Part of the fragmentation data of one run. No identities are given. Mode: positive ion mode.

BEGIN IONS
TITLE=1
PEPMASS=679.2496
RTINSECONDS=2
163.073 5
337.102 49
338.102 9
365.136 100
366.141 24
367.143 9
END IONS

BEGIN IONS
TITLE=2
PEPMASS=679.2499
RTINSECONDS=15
243.100 2
337.103 45
338.108 6
365.134 100
366.136 20
367.144 3
END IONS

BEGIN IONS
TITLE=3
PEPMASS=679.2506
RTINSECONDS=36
337.103 57
338.106 6
365.133 100
366.139 22
END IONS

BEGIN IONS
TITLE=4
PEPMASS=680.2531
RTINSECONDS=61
187.043 3
267.869 2
337.103 55
338.109 11
356.943 2
365.134 100
366.139 40
367.143 4
368.144 2
470.113 2
483.439 3
492.864 2
498.724 2
530.726 4
544.706 2
567.202 2
577.783 2
595.285 2
628.703 4
642.747 3
END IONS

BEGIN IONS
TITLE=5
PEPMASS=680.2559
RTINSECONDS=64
105.035 4
215.019 4
243.092 4
249.147 3
293.082 3
337.105 63
337.237 3
338.106 21
365.135 100
366.140 30
370.016 5
371.108 3
403.992 8
427.109 4
500.288 4
513.002 3
521.751 4
562.744 3
579.059 4
616.966 3
659.136 3
662.059 3
END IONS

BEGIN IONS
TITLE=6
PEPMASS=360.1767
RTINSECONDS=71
80.023 4
105.033 100
106.036 21
124.987 8
125.028 6
163.074 34
178.917 5
191.170 5
210.897 7
258.934 6
279.221 5
280.928 4
288.935 4
295.190 10
313.199 4
331.206 11
333.254 4
340.224 7
END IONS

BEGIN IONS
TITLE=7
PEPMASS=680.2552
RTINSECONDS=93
233.075 4
243.106 4
244.114 4
306.846 4
311.246 5
337.104 42
338.109 16
365.133 100
366.137 23
366.225 4
366.262 4
389.793 3
505.755 5
560.731 4
577.232 4
594.992 4
603.124 4
END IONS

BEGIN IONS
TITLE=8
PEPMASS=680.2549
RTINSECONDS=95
280.916 4
337.044 4
337.104 35
337.270 4
338.103 9
365.132 100
366.141 20
368.413 3
407.044 3
468.953 5
482.525 4
490.815 3
519.829 4
534.779 4
574.680 4
621.348 3
629.733 3
650.864 4
END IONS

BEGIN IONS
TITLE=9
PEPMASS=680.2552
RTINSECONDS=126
225.104 3
316.859 5
337.103 38
338.107 8
364.946 4
365.134 100
366.135 26
367.137 9
368.846 4
392.832 3
395.477 4
404.835 3
476.865 5
533.753 3
END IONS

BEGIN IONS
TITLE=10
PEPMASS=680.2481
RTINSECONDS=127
97.028 4
195.101 3
217.108 2
222.082 3
236.922 4
251.167 3
290.794 3
337.029 3
337.103 37
342.896 2
365.134 100
366.141 24
367.143 5
450.968 3
459.194 5
464.763 4
502.970 4
540.891 3
573.661 3
581.528 3
631.198 3
632.737 4
END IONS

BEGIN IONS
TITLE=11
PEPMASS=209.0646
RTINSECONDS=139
83.978 6
95.050 7
98.974 9
105.036 100
106.006 6
130.958 5
133.996 6
136.917 9
142.985 6
149.059 11
149.939 5
149.974 6
151.974 5
152.021 11
165.922 8
165.989 9
169.988 5
172.947 5
174.994 7
192.881 6
197.012 6
200.043 8
END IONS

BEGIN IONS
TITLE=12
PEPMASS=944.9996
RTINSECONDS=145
262.115 70
337.105 69
365.140 43
392.070 35
631.129 36
646.899 35
698.661 47
743.119 54
791.651 51
889.831 47
945.004 100
END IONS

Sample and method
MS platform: maXis
Study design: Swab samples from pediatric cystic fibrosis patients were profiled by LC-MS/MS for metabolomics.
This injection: run type: pooled QC; method: maXis LC-MS/MS
Dataset: Pediatric CF samples
